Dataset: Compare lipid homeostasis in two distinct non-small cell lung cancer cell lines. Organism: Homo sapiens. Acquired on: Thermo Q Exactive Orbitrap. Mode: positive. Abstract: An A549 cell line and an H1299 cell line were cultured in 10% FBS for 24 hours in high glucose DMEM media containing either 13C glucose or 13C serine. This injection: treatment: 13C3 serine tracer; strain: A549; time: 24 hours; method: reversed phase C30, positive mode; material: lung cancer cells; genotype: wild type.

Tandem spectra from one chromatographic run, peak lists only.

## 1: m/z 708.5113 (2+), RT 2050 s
(495.2662,100)
(551.3279,62)
(607.3937,41)
(439.2025,33)
(245.5152,9)
(577.8333,8)
(271.6354,7)
(60.3095,7)
(73.9984,7)
(92.9999,7)
(110.2812,7)
(70.7406,7)

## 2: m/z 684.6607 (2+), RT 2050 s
(385.3297,100)
(384.3257,97)
(105.0697,59)
(100.1120,58)
(648.6374,57)
(382.3871,53)
(383.3882,49)
(131.0855,37)
(402.3553,30)
(401.3513,28)
(384.3924,27)
(117.0699,21)
(101.1156,20)
(355.2997,16)
(145.1003,16)
(366.3621,15)
(386.3405,14)
(106.0730,14)
(381.3837,13)
(132.0888,11)
(367.3684,10)
(646.6310,9)

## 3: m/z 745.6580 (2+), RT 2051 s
(384.3253,100)
(401.3528,68)
(387.3442,49)
(105.0698,47)
(386.3401,39)
(385.3287,34)
(402.3535,23)
(131.0856,21)
(355.2998,16)
(404.3714,14)
(117.0698,14)
(665.5931,13)
(122.0965,10)
(60.0808,9)
(668.6154,9)
(403.3681,7)
(145.1005,7)
(143.0857,6)
(229.1962,6)
(399.3350,5)
(414.1892,5)
(535.5775,5)

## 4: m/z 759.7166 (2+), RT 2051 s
(59.0606,100)
(74.0964,84)
(415.3763,35)
(105.0698,24)
(414.3723,24)
(385.3285,23)
(384.3253,20)
(386.3425,12)
(402.3564,9)
(117.0695,9)
(401.3525,8)
(75.0995,7)
(560.6244,7)
(432.4022,6)
(184.6730,6)
(322.9869,6)
(233.4351,6)
(120.3067,6)
(79.7440,5)
(192.0458,5)
(126.3783,5)
(62.0134,5)

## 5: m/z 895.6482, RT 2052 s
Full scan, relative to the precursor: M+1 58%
(195.0359,100)
(116.9679,37)
(384.3229,7)
(401.3513,6)
(432.8036,4)
(483.1837,4)
(134.9777,4)

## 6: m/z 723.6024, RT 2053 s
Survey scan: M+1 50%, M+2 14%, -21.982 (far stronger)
(723.5997,100)
(59.0490,1)
(468.4757,1)
(480.4323,1)
(658.3419,1)
(497.5170,1)
(586.6279,1)
(530.5263,1)
(88.9417,1)
(59.0604,1)

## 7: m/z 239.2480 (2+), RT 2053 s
(239.2478,100)
(157.1698,9)
(89.0596,3)
(116.9680,2)
(133.1016,1)
(196.0400,1)
(176.4452,1)
(109.7919,1)
(55.1564,1)
(66.0335,1)

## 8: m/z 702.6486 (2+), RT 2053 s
(385.3289,100)
(384.3257,82)
(402.3553,45)
(105.0698,41)
(401.3520,35)
(131.0855,26)
(358.3098,21)
(117.0697,19)
(666.6010,14)
(356.3028,14)
(355.2998,11)
(145.1010,10)
(122.0964,7)
(106.0731,7)
(132.0886,6)
(368.3015,6)
(143.0856,5)
(367.3000,5)
(375.3397,5)
(187.1480,5)
(159.1166,5)

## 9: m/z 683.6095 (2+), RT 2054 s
(382.3863,100)
(647.6350,91)
(384.3257,81)
(100.1120,64)
(383.3898,57)
(381.3831,43)
(105.0697,27)
(365.3599,22)
(401.3525,21)
(101.1153,19)
(131.0853,17)
(117.0697,13)
(366.3622,12)
(355.2996,12)
(117.1385,10)
(364.3548,9)
(145.1010,8)
(83.0854,6)
(143.0854,5)
(95.0852,5)

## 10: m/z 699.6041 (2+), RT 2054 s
(384.3239,100)
(105.0698,76)
(401.3510,42)
(382.3098,39)
(117.0700,29)
(131.0854,25)
(399.3352,22)
(122.0964,22)
(355.2990,17)
(400.3157,15)
(417.3454,14)
(400.3611,11)
(145.1006,9)
(91.9916,9)
(201.1629,8)
(180.4819,8)
(375.4606,7)
(197.9401,7)
(344.2339,7)
(232.2543,7)
(190.3292,7)
(195.1165,7)

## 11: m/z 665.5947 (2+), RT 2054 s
(383.3988,100)
(100.1120,93)
(381.3834,90)
(647.6439,64)
(364.3564,25)
(366.3725,24)
(117.1384,17)
(384.3239,5)
(83.0854,5)

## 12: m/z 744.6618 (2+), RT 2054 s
(386.3409,100)
(384.3252,88)
(105.0697,63)
(401.3519,39)
(403.3672,21)
(131.0853,18)
(60.0809,17)
(59.0605,15)
(667.6110,11)
(117.0697,11)
(399.3353,10)
(355.2999,10)
(122.0961,9)
(663.5801,8)
(367.2967,8)
(400.3148,6)
(400.3607,6)
(382.3085,6)
(60.0557,5)
(145.1011,5)
(187.1479,4)
(414.3720,4)

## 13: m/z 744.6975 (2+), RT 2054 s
(386.3410,100)
(384.3256,74)
(105.0698,53)
(401.3526,35)
(403.3680,23)
(131.0855,16)
(60.0808,14)
(382.3123,13)
(355.2983,11)
(122.0962,10)
(117.0698,10)
(663.5729,8)
(59.0606,8)
(667.6152,7)
(60.0558,7)
(400.3589,7)
(399.3350,6)
(145.1011,6)
(417.3466,5)
(367.2989,5)
(681.5970,5)

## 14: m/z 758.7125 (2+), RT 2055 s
(74.0964,100)
(414.3722,61)
(384.3258,47)
(105.0697,37)
(401.3530,24)
(431.3979,11)
(386.3409,10)
(131.0853,8)
(695.6375,5)
(58.0653,5)
(412.3537,5)
(355.3005,4)
(59.0492,4)

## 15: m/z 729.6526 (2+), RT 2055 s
(384.3251,100)
(412.3567,74)
(105.0698,58)
(401.3522,55)
(385.3284,37)
(429.3835,34)
(131.0854,31)
(117.0697,31)
(386.3395,31)
(402.3552,16)
(383.3280,14)
(693.6279,10)
(403.3670,10)
(122.0963,9)
(145.1012,8)
(201.1629,7)
(159.1160,7)
(385.6898,6)
(367.2971,6)
(95.0850,6)
(469.7430,5)
(271.2101,5)

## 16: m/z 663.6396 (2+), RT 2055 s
(381.3830,100)
(495.2652,79)
(100.1118,56)
(439.2036,49)
(551.3287,35)
(645.6279,32)
(364.3573,31)
(383.1409,20)
(607.3978,13)
(117.1383,11)
(317.7309,9)
(271.5655,8)
(57.0698,7)
(536.9579,7)
(78.7864,7)
(129.1822,6)
(69.4419,6)
(55.5616,6)
(107.0147,6)
(57.8740,6)
(70.3585,6)
(62.9667,5)

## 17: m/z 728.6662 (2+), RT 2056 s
(384.3254,100)
(401.3514,43)
(105.0695,28)
(131.0854,14)
(386.3409,13)
(117.0698,11)
(355.2992,10)
(665.5896,7)
(145.1012,6)
(122.0962,4)
(411.7538,4)
(414.3672,4)
(354.9859,4)

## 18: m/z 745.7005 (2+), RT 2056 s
(384.3254,100)
(401.3523,74)
(105.0698,46)
(387.3449,34)
(386.3424,34)
(385.3287,33)
(402.3548,19)
(131.0856,18)
(665.5905,18)
(355.2996,15)
(117.0696,15)
(145.1012,12)
(404.3698,8)
(106.0733,8)
(60.0809,8)
(403.3661,7)
(668.6095,7)
(122.0962,6)
(201.1651,6)
(215.1796,6)
(64.4159,5)
(654.3215,5)

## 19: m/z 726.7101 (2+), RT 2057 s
(381.3836,100)
(645.6257,46)
(100.1119,41)
(364.3584,22)
(646.6266,8)
(382.3860,8)
(117.1386,6)
(356.0092,4)
(655.7130,4)
(314.2802,4)
(356.0585,4)
(250.8936,4)
(81.7425,4)
(483.7361,4)

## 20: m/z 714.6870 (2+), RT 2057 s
(386.3409,100)
(105.0697,51)
(403.3687,19)
(415.3759,11)
(122.0962,8)
(414.3728,8)
(385.3279,6)
(384.3252,5)
(401.3518,4)

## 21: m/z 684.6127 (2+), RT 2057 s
(385.3289,100)
(384.3253,82)
(648.6392,66)
(105.0698,49)
(383.3895,48)
(382.3859,42)
(100.1117,34)
(402.3566,34)
(384.3917,29)
(131.0855,26)
(117.0696,22)
(401.3519,20)
(366.3623,20)
(381.3821,16)
(101.1151,15)
(365.3591,15)
(356.3011,13)
(386.3395,12)
(117.1385,10)
(122.0962,10)
(355.2983,10)
(132.0887,9)

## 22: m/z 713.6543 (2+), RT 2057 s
(414.3724,100)
(105.0697,65)
(384.3248,53)
(386.3407,27)
(401.3524,19)
(117.0700,16)
(131.0859,13)
(122.0965,13)
(431.3997,8)
(145.1013,8)
(144.1130,7)
(307.3524,7)
(215.2563,7)
(109.3672,7)
(121.4108,7)
(423.6949,7)
(455.0589,7)
(277.9421,6)
(72.4466,6)
(123.0621,6)
(118.1370,6)
(89.7256,6)

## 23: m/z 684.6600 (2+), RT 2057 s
(385.3291,100)
(648.6378,80)
(384.3263,66)
(105.0697,58)
(383.3900,51)
(382.3867,45)
(100.1120,43)
(384.3922,30)
(131.0856,29)
(402.3553,27)
(117.0697,26)
(401.3522,19)
(366.3619,19)
(386.3399,18)
(356.3025,17)
(381.3840,16)
(101.1155,13)
(365.3598,9)
(145.1011,9)
(505.4774,9)
(634.4077,8)
(121.0625,8)

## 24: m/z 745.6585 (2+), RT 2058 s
(384.3256,100)
(401.3523,56)
(105.0698,46)
(385.3293,38)
(387.3438,32)
(386.3409,22)
(131.0855,19)
(665.5946,14)
(355.2996,14)
(402.3537,13)
(117.0698,9)
(404.3709,9)
(60.0809,7)
(145.1010,7)
(355.7262,6)
(174.3406,5)
(122.0966,5)
(690.3223,5)
(356.5089,5)
(414.3801,5)
(249.1944,5)
(631.4085,5)

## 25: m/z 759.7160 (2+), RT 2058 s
(59.0605,100)
(74.0963,79)
(415.3756,24)
(385.3291,21)
(105.0698,18)
(414.3719,16)
(384.3252,15)
(401.3534,11)
(131.0853,8)
(696.6375,7)
(380.3094,7)
(788.1031,6)
(263.4680,6)
(477.1846,6)
(253.8875,5)
(88.9910,5)
(242.6958,5)
(467.3647,5)
(78.7405,5)
(122.6113,5)
(78.7453,5)
(54.8511,5)

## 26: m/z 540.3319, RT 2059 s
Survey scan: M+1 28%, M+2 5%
(461.5267,100)
(146.4708,85)
(78.7158,84)
(327.0352,84)
(165.8163,83)
(118.8320,81)
(77.3379,73)

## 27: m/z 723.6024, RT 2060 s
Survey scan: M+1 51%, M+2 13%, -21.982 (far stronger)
(723.5989,100)
(59.0492,1)
(567.6444,1)
(334.8226,1)
(59.0604,1)
(100.1119,1)
(108.1202,1)
(76.0211,1)

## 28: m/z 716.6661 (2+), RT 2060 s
(386.3411,100)
(384.3254,75)
(105.0699,64)
(401.3523,30)
(403.3677,27)
(358.3094,24)
(387.3440,11)
(117.0697,11)
(122.0962,10)
(131.0858,10)
(667.6113,10)
(91.9982,9)
(355.2988,9)
(372.3251,8)
(388.3501,6)
(59.0491,6)
(367.2955,5)
(159.1155,5)
(218.1530,5)
(156.3273,5)
(101.0598,5)
(359.4203,5)

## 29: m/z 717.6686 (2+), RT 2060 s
(384.3257,100)
(105.0697,92)
(387.3448,46)
(417.3482,35)
(401.3514,34)
(386.3425,32)
(399.3356,31)
(385.3281,28)
(372.3255,24)
(131.0854,23)
(122.0961,23)
(117.0697,18)
(382.3108,16)
(355.2997,16)
(400.3191,15)
(404.3701,10)
(663.5755,10)
(359.3147,9)
(402.3578,9)
(145.1010,9)
(106.0732,8)
(81.0693,8)

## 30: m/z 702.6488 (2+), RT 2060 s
(385.3287,100)
(384.3253,78)
(402.3550,49)
(401.3521,39)
(105.0698,36)
(358.3098,21)
(117.0698,20)
(131.0853,19)
(356.3023,14)
(666.6029,13)
(355.2982,12)
(145.1011,11)
(122.0961,7)
(375.3367,6)
(106.0731,5)
(159.1167,5)
(132.0890,5)
(367.2977,5)
(368.3007,5)
